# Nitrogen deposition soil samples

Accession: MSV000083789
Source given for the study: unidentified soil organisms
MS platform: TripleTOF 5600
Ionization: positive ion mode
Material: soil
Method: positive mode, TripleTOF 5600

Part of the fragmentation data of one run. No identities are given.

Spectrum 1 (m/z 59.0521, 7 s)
41.0417=3%, 42.0164=13%, 43.0213=100%, 52.9997=23%, 59.0489=7%

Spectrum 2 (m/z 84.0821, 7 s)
41.0416=22%, 42.0380=100%, 43.0588=19%, 53.0089=2%

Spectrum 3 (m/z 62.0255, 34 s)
40.0185=5%, 40.9891=70%, 42.0366=43%, 49.9887=100%, 50.9944=25%

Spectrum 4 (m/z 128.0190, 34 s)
66.0215=22%, 68.9837=100%, 82.0150=5%, 86.9569=2%, 86.9926=4%, 110.0092=12%

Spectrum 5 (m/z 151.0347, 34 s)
66.0216=10%, 68.9839=100%, 82.0142=3%, 86.9938=13%, 96.9900=4%, 110.0089=20%, 114.9876=13%, 128.0200=2%

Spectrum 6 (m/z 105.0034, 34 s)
58.9606=4%, 68.9826=100%, 71.9535=13%, 73.9526=13%, 86.9563=10%

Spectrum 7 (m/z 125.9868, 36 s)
40.9738=26%, 56.9680=4%, 71.9536=20%, 84.9607=100%

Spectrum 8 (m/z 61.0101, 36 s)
40.4967=100%, 42.9879=24%, 43.0178=32%, 43.9571=40%, 55.9579=36%, 56.9640=91%

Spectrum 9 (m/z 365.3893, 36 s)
84.9593=23%, 140.9157=36%, 170.9228=10%, 170.9306=5%, 214.9185=100%, 344.8814=7%

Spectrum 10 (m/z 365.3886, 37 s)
84.9583=23%, 96.9270=3%, 140.9161=48%, 170.9232=9%, 186.9180=7%, 214.9159=100%, 232.9280=23%, 345.8763=12%

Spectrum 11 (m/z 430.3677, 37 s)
140.9180=12%, 158.9236=19%, 170.9249=33%, 199.9403=3%, 214.9189=100%, 282.9078=3%, 344.8833=37%

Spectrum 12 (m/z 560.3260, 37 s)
140.9197=26%, 170.9270=5%, 186.9229=10%, 214.9185=54%, 254.8930=12%, 344.8728=27%, 344.8935=27%, 345.8816=14%, 458.8512=16%, 474.8252=100%, 474.8473=40%, 474.8668=8%

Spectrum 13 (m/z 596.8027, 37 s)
84.9608=15%, 170.9298=7%, 182.0358=11%, 186.9122=4%, 214.9136=100%, 218.9070=16%, 336.8445=20%, 344.8748=53%, 474.8203=36%, 474.8471=36%

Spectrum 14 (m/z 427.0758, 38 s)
98.9757=31%, 110.9757=11%, 124.9909=5%, 140.9859=12%, 143.0026=10%, 152.9879=5%, 158.9971=30%, 170.9975=23%, 182.9968=64%, 201.0073=35%, 231.0222=6%, 243.0186=78%, 261.0290=100%, 265.0255=6%, 273.0309=7%, 321.0511=21%, 381.0724=39%, 427.0799=55%

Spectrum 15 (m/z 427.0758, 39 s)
98.9757=43%, 110.9765=12%, 124.9912=7%, 140.9865=17%, 142.9996=11%, 144.9802=5%, 158.9951=31%, 170.9952=35%, 182.9947=57%, 201.0066=35%, 231.0130=9%, 243.0161=93%, 261.0280=100%, 265.0238=10%, 321.0501=33%, 381.0676=68%, 399.0812=5%, 427.0779=66%

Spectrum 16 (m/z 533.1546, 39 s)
98.9747=14%, 158.9949=16%, 182.0316=6%, 182.9940=10%, 191.0377=12%, 200.0437=10%, 219.0219=10%, 231.0190=6%, 243.0199=14%, 261.0301=16%, 263.0556=9%, 272.0660=29%, 281.0693=49%, 321.0247=6%, 362.0944=100%, 381.0638=12%, 441.0935=9%, 442.0954=8%

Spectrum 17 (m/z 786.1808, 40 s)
243.0179=3%, 261.0267=9%, 282.0125=7%, 321.0505=3%, 365.1026=4%, 381.0685=7%, 441.0911=5%, 444.0640=100%, 723.1913=11%, 786.1813=29%

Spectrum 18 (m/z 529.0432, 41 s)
98.9732=4%, 158.9963=4%, 170.9930=4%, 182.9948=4%, 183.9511=22%, 185.0421=2%, 203.0509=7%, 243.9725=13%, 255.9662=2%, 261.0381=3%, 267.9746=3%, 282.0049=3%, 285.9805=10%, 346.0128=10%, 365.1073=100%, 444.0666=16%, 466.0483=59%, 529.0500=12%

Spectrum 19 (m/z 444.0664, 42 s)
98.9749=41%, 110.9746=11%, 124.9919=5%, 140.9847=9%, 142.9999=10%, 152.9859=5%, 158.9958=52%, 170.9957=23%, 182.9953=42%, 201.0066=29%, 219.0166=4%, 243.0170=50%, 261.0274=54%, 263.9982=6%, 282.0134=36%, 321.0504=13%, 381.0710=24%, 444.0658=100%

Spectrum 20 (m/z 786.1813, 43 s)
243.0249=5%, 261.0274=6%, 264.0008=3%, 282.0137=10%, 365.0972=10%, 381.0548=3%, 381.0786=5%, 441.0862=2%, 444.0652=100%, 723.2051=6%, 786.1836=16%

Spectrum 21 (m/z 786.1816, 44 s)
158.9971=4%, 243.0206=4%, 261.0296=9%, 282.0121=6%, 321.0439=4%, 381.0687=5%, 441.0954=4%, 444.0643=100%, 603.1437=2%, 723.1838=17%, 786.1767=11%

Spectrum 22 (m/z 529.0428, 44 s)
98.9733=9%, 112.9991=11%, 170.9920=15%, 183.0026=4%, 183.9511=48%, 187.0417=9%, 201.0096=8%, 203.0533=11%, 243.0198=18%, 243.9757=14%, 267.9704=14%, 282.0107=7%, 285.9793=25%, 303.9802=5%, 346.0026=14%, 365.1064=100%, 365.1282=8%, 466.0462=27%

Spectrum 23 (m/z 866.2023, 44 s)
85.0285=32%, 127.0363=4%, 127.0442=13%, 145.0443=5%, 145.0528=19%, 365.1117=4%, 428.0781=4%, 444.0657=100%, 523.1993=13%, 786.1774=69%

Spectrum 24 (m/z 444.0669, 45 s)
98.9746=30%, 110.9751=4%, 140.9838=10%, 142.9966=7%, 158.9952=30%, 170.9977=19%, 182.9970=33%, 194.9937=3%, 201.0049=16%, 243.0157=40%, 261.0264=60%, 264.0082=12%, 279.0472=4%, 282.0113=27%, 291.0511=6%, 321.0533=16%, 381.0700=30%, 444.0638=100%

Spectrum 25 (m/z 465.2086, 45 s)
71.0486=14%, 98.0623=27%, 98.9722=29%, 99.0427=7%, 116.0703=22%, 170.0795=9%, 176.0738=32%, 182.9907=9%, 235.1105=23%, 250.1121=11%, 303.1506=100%

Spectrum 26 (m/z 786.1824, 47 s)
261.0293=7%, 264.0020=3%, 282.0130=10%, 321.0459=6%, 381.0725=8%, 441.0885=3%, 444.0653=100%, 723.1761=11%, 723.2031=3%

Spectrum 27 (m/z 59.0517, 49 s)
41.0419=7%, 41.0480=12%, 42.0145=19%, 43.0205=100%, 44.0297=9%, 53.0074=6%, 59.0494=16%, 59.0550=6%

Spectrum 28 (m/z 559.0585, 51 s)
178.9343=3%, 183.0013=4%, 196.9408=3%, 256.9644=12%, 298.9760=15%, 316.9839=41%, 365.1130=17%, 469.0971=10%, 479.0009=2%, 479.0365=100%, 479.0598=30%

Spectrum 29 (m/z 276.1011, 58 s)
119.0337=5%, 166.9846=25%, 200.0838=100%, 244.0669=30%, 276.1010=28%

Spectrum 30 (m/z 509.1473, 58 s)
99.0437=6%, 109.0254=13%, 129.0138=2%, 291.0761=10%, 403.1230=19%, 509.1420=100%

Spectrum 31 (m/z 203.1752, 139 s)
42.0367=5%, 46.0684=87%, 55.9369=8%, 55.9644=8%, 58.0318=11%, 71.9537=12%, 84.9615=49%, 95.0862=31%, 98.9765=11%, 101.9511=100%, 114.9845=14%, 115.9654=9%, 130.0667=9%, 141.0908=6%, 157.0737=7%, 171.0499=14%, 185.0736=7%

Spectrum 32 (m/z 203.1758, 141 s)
46.0686=100%, 84.9604=35%, 91.0554=4%, 93.0719=12%, 101.9492=34%, 111.0025=9%, 126.0961=5%

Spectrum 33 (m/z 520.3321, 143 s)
45.0360=16%, 87.0451=2%, 89.0600=77%, 131.0658=8%, 133.0857=72%, 147.0640=4%, 177.1144=50%, 221.1355=13%, 266.0233=7%, 281.0520=26%, 282.0450=7%, 282.0576=11%, 327.2000=12%, 502.2406=10%, 503.2939=40%, 503.3167=100%, 520.3272=89%

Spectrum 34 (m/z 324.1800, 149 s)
46.0678=98%, 80.0487=13%, 84.9593=4%, 97.0674=3%, 101.9495=15%, 115.0759=13%, 121.0289=8%, 143.0869=2%, 149.0239=100%, 160.9844=8%, 175.0429=11%, 197.1323=3%, 199.0716=11%, 204.8839=9%, 205.0853=10%

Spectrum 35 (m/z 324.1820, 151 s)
46.0677=100%, 57.0716=5%, 59.0501=5%, 84.9574=8%, 87.0452=3%, 91.0534=3%, 98.9737=4%, 115.0760=10%, 149.0236=71%, 169.1057=3%, 178.0747=4%, 205.0828=6%, 279.0521=6%, 279.1644=9%, 289.0727=5%, 289.0811=8%, 306.1347=5%, 307.0758=3%

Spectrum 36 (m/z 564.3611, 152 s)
45.0375=6%, 46.0735=5%, 89.0606=30%, 133.0849=35%, 177.1136=34%, 309.1978=9%, 503.3169=33%, 547.3134=63%, 547.3393=100%, 564.3665=64%

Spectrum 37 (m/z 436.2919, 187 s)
43.0221=1%, 46.0682=2%, 87.0443=43%, 149.0228=6%, 157.0807=2%, 350.2593=11%, 436.2887=100%

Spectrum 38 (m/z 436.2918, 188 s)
43.0200=1%, 87.0447=40%, 149.0260=1%, 151.0754=2%, 196.0558=3%, 238.0744=2%, 350.2559=14%, 373.1340=2%, 419.2165=1%, 436.2941=100%

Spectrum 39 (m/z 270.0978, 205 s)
77.0420=4%, 81.9612=6%, 84.9603=10%, 97.9874=4%, 123.0120=19%, 132.9923=4%, 166.0551=11%, 168.0718=6%, 178.0500=9%, 183.0785=18%, 196.0659=9%, 204.0700=5%, 206.1220=6%, 222.0780=19%, 224.0963=100%, 235.1611=5%, 242.1093=7%, 270.0946=5%

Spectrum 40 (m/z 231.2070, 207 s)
46.0680=100%, 55.0583=7%, 81.0700=10%, 84.9592=8%, 123.1179=5%, 169.1205=49%, 186.1456=12%

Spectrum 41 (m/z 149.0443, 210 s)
43.0049=3%, 44.9815=4%, 45.0189=8%, 46.9983=5%, 61.0112=4%, 65.0400=29%, 71.0321=5%, 73.0479=25%, 75.0273=28%, 84.9600=3%, 91.0539=3%, 93.0339=15%, 102.9672=8%, 104.9797=4%, 115.0031=44%, 121.0287=19%, 133.0135=100%, 149.0470=9%

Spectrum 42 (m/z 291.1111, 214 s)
56.9671=9%, 72.9581=5%, 81.0702=10%, 82.9803=5%, 84.9580=19%, 84.9936=10%, 93.0722=16%, 105.0700=3%, 106.0772=9%, 108.9952=9%, 111.0100=69%, 113.0273=100%, 131.0385=3%, 157.0556=73%, 175.0702=22%, 201.0828=63%, 217.0826=8%, 245.1032=59%

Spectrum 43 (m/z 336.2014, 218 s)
46.0686=100%, 69.0346=9%, 72.9387=8%, 84.9599=8%, 101.9502=2%, 130.1578=10%, 142.0716=3%, 177.0528=9%, 255.1411=14%, 319.0448=12%

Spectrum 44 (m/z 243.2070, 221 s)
43.0581=4%, 46.0694=100%, 56.9675=5%, 70.9423=8%, 79.0607=8%, 84.9579=6%, 91.0562=12%, 106.0778=13%, 107.0861=10%, 114.9676=7%, 121.0983=10%, 126.9621=3%, 135.1151=20%, 198.1464=43%

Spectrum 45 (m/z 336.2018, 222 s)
46.0684=100%, 86.9681=13%, 119.0753=4%

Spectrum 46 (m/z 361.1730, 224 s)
77.0390=9%, 91.0514=9%, 93.0691=9%, 121.0646=36%, 123.0785=13%, 127.0083=12%, 135.0838=9%, 149.0582=10%, 151.0417=6%, 151.0753=100%, 168.0066=6%, 181.0626=6%, 247.0817=7%, 259.1367=17%, 301.1461=12%, 318.1741=19%, 343.1278=6%, 361.1783=85%

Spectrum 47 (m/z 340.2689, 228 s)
45.0368=10%, 46.0685=81%, 77.0382=3%, 87.0458=9%, 89.0605=18%, 101.0958=10%, 133.0900=16%, 145.1222=26%, 295.2076=100%, 305.1855=7%, 323.2010=3%

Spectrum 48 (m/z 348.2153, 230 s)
87.0491=3%, 107.0496=4%, 109.0655=4%, 156.8871=1%, 217.0490=7%, 231.1333=7%, 277.2206=6%, 286.0858=6%, 330.1457=4%, 330.2021=19%, 348.2171=100%

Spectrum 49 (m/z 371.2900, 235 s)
46.0682=4%, 73.0478=43%, 101.0600=7%, 131.0826=4%, 133.0177=5%, 147.0711=5%, 207.0263=6%, 220.0685=5%, 248.9877=7%, 250.9667=49%, 254.1061=9%, 255.1140=5%, 266.9979=100%, 273.1859=5%, 281.0506=17%, 290.2117=8%, 308.2202=9%, 355.0710=57%

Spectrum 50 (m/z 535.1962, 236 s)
110.0715=93%, 120.0816=36%, 164.1140=39%, 199.1449=18%, 210.1387=41%, 220.1114=39%, 237.1383=100%, 291.1805=30%, 298.2137=30%, 319.1836=23%, 408.2849=26%, 435.2691=72%, 436.2564=18%, 436.2801=45%, 490.3226=29%, 500.2557=29%, 507.3397=49%, 517.1392=30%

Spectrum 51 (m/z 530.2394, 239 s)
131.0866=13%, 157.0998=14%, 181.1023=7%, 183.1141=36%, 187.1180=7%, 205.1223=4%, 211.1106=43%, 222.1456=7%, 229.1245=100%, 247.1285=17%, 281.1346=8%, 407.0600=20%, 477.2058=35%, 495.1824=16%, 513.2183=6%, 513.2440=6%, 530.2458=6%

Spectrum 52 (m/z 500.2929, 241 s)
117.0731=4%, 183.1417=5%, 222.1480=100%, 301.1100=14%, 301.1394=17%

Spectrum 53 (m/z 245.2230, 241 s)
46.0681=57%, 46.0723=8%, 55.9333=3%, 72.9381=100%, 95.0865=8%, 96.9613=12%, 113.9624=79%, 128.9489=33%, 147.1198=10%, 183.1340=11%

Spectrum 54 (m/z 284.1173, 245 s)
56.9670=3%, 81.9618=5%, 97.9912=3%, 180.0704=17%, 182.0834=4%, 208.1016=4%, 210.0804=9%, 236.0967=33%, 238.1112=100%, 239.1504=3%, 256.1244=6%, 284.1169=13%

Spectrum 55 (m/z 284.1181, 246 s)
84.9599=4%, 89.0599=5%, 97.9910=5%, 109.9918=5%, 152.0389=6%, 163.0437=4%, 180.0688=10%, 182.0839=8%, 192.0702=4%, 208.0996=7%, 210.0784=8%, 216.0757=4%, 218.0835=5%, 220.0980=7%, 236.0950=22%, 238.1104=100%, 256.1208=7%, 284.1173=13%

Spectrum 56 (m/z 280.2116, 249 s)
46.0673=25%, 46.0737=5%, 57.0722=16%, 80.0549=5%, 93.0304=10%, 121.0282=9%, 122.0305=15%, 149.0240=89%, 150.0270=100%, 151.1084=10%

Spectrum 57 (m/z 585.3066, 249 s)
183.1176=21%, 199.1119=55%, 203.0646=12%, 211.1107=12%, 215.1015=8%, 219.1045=12%, 229.1260=51%, 243.1030=100%, 261.1119=50%, 279.1347=9%, 299.1271=48%, 327.1013=10%, 425.2068=17%, 443.2169=29%, 489.2247=52%, 507.2296=50%, 525.2346=26%, 585.3121=13%

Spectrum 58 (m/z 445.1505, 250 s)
73.0461=16%, 89.0410=2%, 131.0836=3%, 145.0295=25%, 147.0643=3%, 177.0530=100%, 178.0964=13%, 222.1424=4%, 341.0180=9%

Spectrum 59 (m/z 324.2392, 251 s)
46.0671=58%, 84.9618=8%, 87.0445=8%, 91.0573=12%, 121.0292=23%, 149.0227=100%

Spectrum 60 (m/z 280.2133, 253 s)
43.0228=3%, 46.0696=19%, 57.0714=9%, 65.0412=3%, 74.0339=3%, 84.9592=4%, 91.0575=4%, 93.0341=10%, 94.0317=2%, 95.0838=2%, 121.0270=10%, 122.0308=16%, 149.0227=100%, 150.0253=89%, 196.0587=5%, 202.0448=5%

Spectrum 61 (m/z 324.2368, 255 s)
45.9341=7%, 46.0698=100%, 55.0212=4%, 69.0715=4%, 91.0535=10%, 146.0393=25%, 149.0227=81%, 248.0662=32%, 306.1733=18%

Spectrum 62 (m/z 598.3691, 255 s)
80.0556=12%, 84.0790=22%, 86.0989=12%, 129.1073=20%, 159.0876=50%, 177.0473=35%, 197.0838=12%, 240.1134=27%, 242.1851=7%, 258.1216=74%, 258.1542=21%, 286.1559=11%, 357.1983=100%, 485.2821=29%, 527.3364=30%, 545.3151=21%, 580.3557=42%, 581.3470=32%

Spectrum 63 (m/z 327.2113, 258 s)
77.0404=14%, 80.9733=7%, 91.0528=6%, 93.0703=7%, 98.9848=100%, 106.0783=6%, 128.0674=5%, 152.0610=12%, 153.0683=9%, 168.0500=11%, 174.9909=10%, 213.1341=8%, 215.0250=7%, 228.0959=5%, 233.0371=8%, 251.0431=6%, 291.1939=10%, 309.1742=7%

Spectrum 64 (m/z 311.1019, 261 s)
67.0563=4%, 107.0913=10%, 119.0884=5%, 179.1074=4%, 181.0735=4%, 192.0970=5%, 195.0654=4%, 205.0740=26%, 221.0721=54%, 222.0765=32%, 223.0888=11%, 232.0642=7%, 235.0679=4%, 250.0744=21%, 251.0852=6%, 279.0746=100%, 294.2167=6%, 311.1020=58%

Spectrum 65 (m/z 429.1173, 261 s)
149.0210=24%, 185.1276=13%, 193.0434=92%, 237.0797=38%, 341.0655=100%, 369.2036=9%, 385.0916=92%, 411.2029=70%

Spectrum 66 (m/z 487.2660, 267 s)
95.0832=29%, 279.1656=100%

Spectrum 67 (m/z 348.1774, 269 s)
46.0679=10%, 80.0524=34%, 84.9587=14%, 91.0533=15%, 93.0715=29%, 98.9887=5%, 105.0703=26%, 107.0486=100%, 133.0652=21%, 140.0436=6%, 145.0698=25%, 146.0753=12%, 151.0748=13%, 163.0782=13%, 181.0803=10%, 181.0930=68%, 187.0796=28%, 348.1826=14%

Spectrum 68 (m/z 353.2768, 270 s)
57.0374=29%, 67.0569=32%, 79.0567=34%, 81.0727=17%, 93.0654=12%, 109.1010=40%, 131.0878=59%, 145.1030=15%, 168.1374=100%, 170.1131=34%, 215.0676=19%, 273.2013=42%, 291.1992=66%, 308.2264=90%

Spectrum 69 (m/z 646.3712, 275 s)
84.0828=10%, 120.0755=12%, 129.1003=24%, 210.1311=4%, 234.1194=16%, 405.1966=32%, 414.2045=21%, 533.2936=12%, 618.3699=13%, 646.3650=100%

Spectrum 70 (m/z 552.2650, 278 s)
69.0349=64%, 87.0455=18%, 155.0704=100%, 173.0781=26%, 191.0897=18%, 241.1088=37%, 259.1164=48%, 277.1266=18%, 309.1087=11%, 315.1036=8%, 327.1420=14%, 345.1515=64%, 359.2233=12%, 363.1639=67%, 431.1829=32%, 449.1969=27%, 449.2160=16%, 535.2291=14%

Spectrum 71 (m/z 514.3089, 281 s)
84.9598=4%, 236.1614=100%, 298.1334=9%, 301.1293=10%, 301.1620=9%, 443.3065=6%, 451.2545=11%, 479.2273=9%, 514.3091=23%

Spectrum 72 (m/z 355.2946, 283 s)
41.0464=3%, 79.0516=4%, 81.0705=9%, 91.0563=35%, 95.0895=9%, 105.0713=20%, 266.9972=32%, 275.2027=100%

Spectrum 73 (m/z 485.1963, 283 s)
183.1192=48%, 213.0682=52%, 259.2061=14%, 295.1096=100%, 295.1261=31%, 299.1065=85%, 321.1224=48%, 381.1503=17%, 381.1620=52%, 385.1598=18%

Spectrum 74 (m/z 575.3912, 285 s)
120.0727=14%, 143.0836=6%, 171.1484=15%, 185.1616=5%, 199.1402=21%, 213.1592=36%, 247.1439=18%, 280.1599=5%, 312.2303=33%, 377.2626=12%, 383.3016=20%, 411.2915=23%, 445.2771=17%, 459.2911=10%, 513.3417=15%, 515.2444=7%, 558.3798=15%, 575.3883=100%
